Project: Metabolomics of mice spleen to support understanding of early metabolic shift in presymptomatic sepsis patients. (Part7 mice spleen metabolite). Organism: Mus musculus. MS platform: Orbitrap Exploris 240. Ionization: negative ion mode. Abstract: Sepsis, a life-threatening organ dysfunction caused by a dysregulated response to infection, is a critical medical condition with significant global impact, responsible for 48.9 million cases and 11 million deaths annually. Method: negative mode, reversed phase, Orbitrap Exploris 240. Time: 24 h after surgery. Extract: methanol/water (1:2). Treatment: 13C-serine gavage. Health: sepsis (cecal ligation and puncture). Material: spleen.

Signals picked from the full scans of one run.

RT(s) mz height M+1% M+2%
5 347.832 8.8e4 - -
7 102.949 2.3e5 - -
7 201.889 1.9e5 - -
7 163.847 1.3e5 - -
7 203.886 1.2e5 - -
7 148.879 7.2e4 - -
8 207.837 3.3e5 - -
8 205.840 3.3e5 - -
8 161.850 1.5e5 - -
8 219.863 1.4e5 - -
8 209.834 1.1e5 - -
8 129.867 1.0e5 - -
8 123.878 7.5e4 - -
8 159.897 7.3e4 - -
9 167.928 3.4e5 - -
9 150.983 1.1e5 - -
9 169.925 1.2e5 - -
9 189.871 9.0e4 - -
10 184.957 6.8e4 - -
11 177.957 4.9e5 - -
12 511.793 2.2e5 26 -
12 656.715 2.3e5 27 16
13 348.859 2.7e5 - -
13 465.787 2.1e5 42 13
13 274.859 9.4e4 15 -
14 307.856 2.3e5 - -
14 326.830 1.9e5 - -
14 308.864 1.7e5 - -
14 494.790 1.3e5 25 45
14 349.868 1.2e5 13 -
14 330.887 1.0e5 - -
14 482.790 1.0e5 25 62
14 182.897 9.7e4 - -
14 362.875 9.5e4 28 -
14 611.717 9.1e4 27 27
14 188.933 9.0e4 - -
14 334.864 8.0e4 - -
14 232.931 7.7e4 - -
14 408.789 7.5e4 - -
14 121.913 7.4e4 - -
14 207.919 7.3e4 - -
14 554.720 7.2e4 35 65
14 148.919 6.8e4 - -
14 187.942 5.2e5 - -
14 98.907 3.8e5 - -
14 144.943 1.4e5 - -
14 654.720 6.7e4 36 -
14 335.862 6.5e4 - -
15 100.905 1.3e5 - -
16 453.786 9.5e4 25 -
16 416.797 8.6e4 26 -
16 298.835 8.1e4 - -
16 159.869 1.1e5 - -
16 159.887 6.8e4 - -
17 180.900 3.4e5 - -
17 234.761 1.4e5 - -
17 461.795 1.3e5 25 -
17 230.766 1.3e5 - -
17 138.907 8.0e4 - -
17 328.828 7.8e4 - -
17 210.885 7.0e4 - -
17 100.904 6.7e4 - -
18 232.764 1.8e5 - -
18 138.860 8.6e4 - -
19 136.863 5.5e5 - -
20 178.880 6.8e4 - -
21 157.872 4.6e5 - -
28 137.899 5.6e5 - -
32 207.837 4.9e5 - -
32 205.840 4.8e5 - -
32 100.934 2.7e5 - -
32 129.936 2.3e5 - -
32 161.850 2.1e5 - -
32 163.847 2.0e5 - -
32 463.794 1.3e5 - -
32 133.907 1.2e5 - -
32 213.873 1.1e5 - -
32 143.884 1.0e5 - -
32 173.926 1.0e5 - -
32 85.947 9.2e4 - -
32 102.934 9.0e4 - -
33 102.949 3.6e5 3 -
34 315.864 1.1e5 - -
39 209.834 1.5e5 - -
39 123.878 9.7e4 - -
39 145.881 6.6e4 - -
43 187.874 2.1e5 - -
43 133.907 1.3e5 - -
43 219.863 1.8e5 - -
43 189.871 1.5e5 - -
43 129.867 1.5e5 - -
44 219.845 1.7e5 - -
44 221.842 1.2e5 - -
46 352.853 8.7e4 - -
48 102.949 3.6e5 - -
49 102.934 9.0e4 - -
51 265.890 6.7e4 - -
52 238.875 1.2e5 - -
52 148.879 7.7e4 - -
53 293.885 6.8e4 - -
54 102.949 4.1e5 - -
54 239.903 3.7e5 - -
54 136.910 3.2e5 - -
54 344.866 3.2e5 14 -
54 143.935 2.0e5 - -
54 154.947 1.7e5 - -
54 257.914 1.5e5 - -
54 334.838 1.3e5 - -
54 138.907 1.2e5 - -
54 326.830 1.1e5 23 -
54 197.890 1.0e5 - -
54 308.864 9.0e4 - -
54 189.858 8.3e4 - -
54 210.885 8.1e4 - -
54 161.926 7.0e4 - -
54 207.919 6.7e4 - -
55 170.941 4.1e5 - -
55 163.941 3.7e5 - -
55 229.874 3.3e5 - -
55 170.871 2.7e5 - -
55 179.936 2.5e5 - -
55 199.899 2.5e5 - -
55 233.931 2.3e5 - -
55 153.913 2.0e5 - -
55 223.902 1.6e5 - -
55 196.941 1.5e5 - -
55 159.869 1.2e5 - -
55 231.871 1.2e5 - -
55 197.940 1.1e5 - -
55 91.912 1.1e5 - -
55 199.936 1.0e5 - -
55 248.887 9.6e4 - -
55 246.965 9.2e4 - -
55 200.933 8.5e4 - -
55 163.929 7.9e4 - -
55 258.916 7.5e4 - -
55 498.785 7.2e4 - -
55 215.926 6.7e4 - -
55 142.947 6.6e4 - -
55 117.936 6.6e4 - -
55 238.858 6.6e4 - -
55 155.910 6.5e4 - -
56 123.902 1.9e5 - -
56 133.907 1.5e5 - -
56 248.904 9.3e4 - -
56 169.907 8.1e4 - -
56 275.918 7.9e4 - -
56 303.913 7.5e4 - -
56 125.899 6.5e4 - -
56 187.861 1.4e5 - -
56 164.836 1.1e5 - -
56 153.900 1.0e5 - -
57 157.872 4.9e5 - -
57 134.988 4.6e5 - -
57 128.878 2.1e5 - -
57 256.955 1.7e5 - -
57 162.983 1.6e5 - -
57 236.930 1.6e5 - -
57 152.978 1.4e5 - -
57 150.983 1.3e5 - -
57 162.893 8.3e4 - -
57 210.950 7.9e4 - -
57 92.920 7.1e4 - -
57 228.960 6.9e4 - -
57 193.877 6.4e4 - -
58 126.881 2.9e5 - -
58 172.868 1.7e5 - -
58 160.842 3.7e5 - -
58 162.839 3.4e5 - -
58 183.848 8.7e4 - -
60 597.151 1.4e5 - -
60 294.880 2.2e5 23 43
60 275.906 1.4e5 - -
60 102.989 9.2e4 - -
60 273.193 8.2e4 - -
60 205.936 7.8e4 - -
61 102.949 3.9e5 - -
61 402.917 3.8e5 36 26
61 304.871 3.7e5 19 48
61 131.984 2.9e5 15 -
61 302.874 2.6e5 - -
61 386.939 2.6e5 - -
61 312.903 2.2e5 - -
61 418.891 1.8e5 34 41
61 314.900 1.7e5 - -
61 320.886 1.5e5 - -
61 289.949 1.5e5 27 24
61 516.898 1.4e5 48 46
61 434.867 1.3e5 - -
61 144.904 1.3e5 - -
61 388.937 1.2e5 31 -
61 178.949 1.1e5 - -
61 387.940 1.1e5 - -
61 110.943 1.1e5 - -
61 274.879 1.0e5 - -
61 532.874 9.8e4 48 37
61 316.898 9.5e4 - -
61 340.946 8.8e4 29 -
61 154.933 8.6e4 - -
61 276.876 8.2e4 - -
61 325.881 8.0e4 - -
61 548.848 7.9e4 24 52
61 317.886 7.6e4 - -
61 312.917 7.6e4 - -
61 566.625 7.4e4 - -
61 260.919 7.4e4 - -
61 244.964 7.3e4 - -
61 535.647 7.1e4 - -
61 262.930 6.8e4 - -
61 100.914 6.8e4 - -
62 136.872 2.1e5 - -
62 134.875 1.9e5 - -
62 180.862 1.2e5 - -
62 178.865 8.3e4 - -
62 102.911 6.7e4 - -
63 625.187 3.4e5 - -
64 291.029 2.9e5 - -
64 282.157 1.3e5 - -
64 178.880 2.1e5 - -
64 323.146 8.0e4 - -
65 130.958 4.6e5 - -
65 342.984 2.9e5 - -
65 248.918 2.4e5 - -
65 300.118 2.0e5 - -
65 327.010 1.8e5 - -
65 196.894 1.0e5 - -
65 426.838 8.9e4 - -
66 102.957 4.9e5 - -
66 176.936 3.8e5 - -
66 202.120 3.5e5 - -
66 194.946 2.6e5 - -
66 98.974 1.3e5 - -
66 291.121 5.6e5 - -
66 258.038 3.4e5 - -
66 289.033 2.6e5 - -
66 237.989 2.4e5 - -
66 273.038 1.5e5 - -
66 239.017 1.4e5 - -
66 356.999 9.6e4 - -
66 168.991 7.7e4 - -
67 136.863 5.3e5 - -
67 166.833 4.6e5 - -
67 181.966 3.2e5 - -
67 171.006 2.5e5 - -
67 229.012 2.4e5 - -
67 107.045 1.4e5 - -
67 244.963 1.4e5 - -
67 138.860 7.4e4 - -
68 193.035 4.1e5 - -
68 384.037 3.8e5 - -
68 115.004 3.2e5 - -
68 179.056 3.2e5 - -
68 161.850 3.0e5 - -
68 163.847 2.8e5 - -
68 114.020 2.6e5 - -
68 209.834 2.4e5 - -
68 125.873 2.3e5 - -
68 295.001 2.0e5 - -
68 257.819 2.0e5 - -
68 127.870 1.6e5 - -
68 71.014 1.0e5 - -
68 99.009 9.7e4 - -
68 137.036 8.5e4 - -
68 85.029 8.1e4 - -
68 215.868 8.0e4 - -
68 273.157 5.5e5 - -
68 260.125 5.1e5 11 -
68 113.036 4.8e5 - -
68 432.088 3.8e5 - -
68 111.009 3.2e5 - -
68 87.009 2.7e5 - -
68 271.827 2.4e5 - -
68 209.030 2.4e5 - -
68 269.938 2.3e5 - -
68 79.957 2.2e5 - -
68 254.034 1.3e5 - -
68 201.071 1.0e5 - -
68 427.956 9.7e4 - -
68 223.933 8.9e4 - -
68 203.937 6.8e4 - -
69 242.115 2.8e5 - -
69 96.960 1.4e5 - -
69 272.958 1.3e5 - -
69 178.815 1.3e5 - -
69 133.014 1.3e5 - -
69 267.072 1.2e5 - -
69 300.049 1.2e5 - -
69 310.941 1.2e5 - -
69 269.089 7.9e4 - -
69 173.009 7.0e4 - -
69 180.813 6.7e4 - -
70 233.930 4.8e5 - -
70 189.940 4.6e5 - -
70 141.936 4.5e5 - -
70 186.934 4.1e5 - -
70 246.146 3.7e5 - -
70 142.944 2.8e5 - -
70 181.029 2.8e5 - -
70 343.093 2.5e5 - -
70 129.936 2.4e5 - -
70 205.035 2.0e5 - -
70 221.926 1.9e5 - -
70 221.903 1.9e5 - -
70 158.931 1.1e5 - -
70 85.947 9.6e4 - -
70 144.952 8.6e4 - -
70 362.875 7.8e4 - -
70 155.937 7.4e4 - -
70 100.934 7.3e4 - -
70 211.084 2.2e5 - -
70 245.089 1.8e5 - -
70 274.974 1.1e5 - -
70 299.919 8.0e4 - -
71 127.051 4.3e5 - -
71 248.108 2.4e5 - -
71 238.051 1.4e5 - -
71 211.040 1.2e5 - -
72 255.110 5.6e5 9 -
72 178.083 3.9e5 - -
72 101.072 3.4e5 - -
72 113.072 2.9e5 - -
72 316.001 2.6e5 - -
72 124.991 1.6e5 - -
72 269.995 1.2e5 - -
72 217.976 1.1e5 - -
72 262.973 1.1e5 - -
72 103.004 9.8e4 - -
72 72.009 6.6e4 - -
72 156.078 3.2e5 - -
72 298.114 2.5e5 - -
72 355.136 2.4e5 - -
72 222.072 1.7e5 - -
72 184.073 1.7e5 - -
72 181.072 1.6e5 - -
72 273.029 1.4e5 - -
72 163.025 1.2e5 - -
72 176.070 1.1e5 - -
73 151.077 3.8e5 - -
73 217.048 2.0e5 - -
73 282.121 1.8e5 - -
73 154.015 1.3e5 - -
73 174.102 1.0e5 - -
73 251.079 9.0e4 - -
73 75.009 7.8e4 - -
74 286.974 4.1e5 - -
74 245.971 3.7e5 - -
74 403.149 3.1e5 - -
74 363.122 2.3e5 - -
74 347.018 2.2e5 - -
74 353.089 2.1e5 - -
74 253.050 9.3e4 - -
74 369.122 8.7e4 - -
74 330.179 8.6e4 - -
74 152.996 6.6e4 - -
74 259.105 3.9e5 - -
74 393.132 3.2e5 - -
74 323.079 2.7e5 - -
74 383.100 2.2e5 - -
74 346.010 1.3e5 - -
74 268.105 1.2e5 - -
74 208.093 1.1e5 - -
74 322.083 9.5e4 - -
75 260.137 5.1e5 15 -
75 275.054 2.5e5 18 37
75 224.804 2.3e5 - -
75 226.801 1.8e5 - -
75 235.942 1.2e5 - -
75 386.131 8.1e4 - -
75 397.116 5.1e5 - -
75 283.105 2.2e5 13 -
75 427.127 2.1e5 - -
75 366.109 2.0e5 - -
75 239.077 1.4e5 - -
75 353.070 1.1e5 - -
75 260.941 8.2e4 - -
75 213.017 7.8e4 - -
76 194.103 4.5e5 - -
76 119.035 3.8e5 4 -
76 247.041 3.6e5 - -
76 300.076 2.9e5 - -
76 88.040 2.3e5 - -
76 287.147 1.8e5 - -
76 385.147 1.8e5 19 -
76 415.157 1.7e5 23 -
76 71.014 1.7e5 - -
76 185.057 8.5e4 - -
76 118.993 6.9e4 - -
77 308.099 4.2e5 14 -
77 230.126 3.8e5 - -
77 101.024 2.3e5 - -
77 159.078 1.4e5 - -
77 113.024 1.3e5 - -
77 161.046 1.2e5 - -
77 113.989 8.0e4 - -
77 143.035 6.4e4 - -
77 155.874 3.2e5 - -
77 157.872 2.0e5 - -
77 234.056 1.1e5 - -
77 116.035 1.0e5 - -
77 174.088 7.9e4 - -
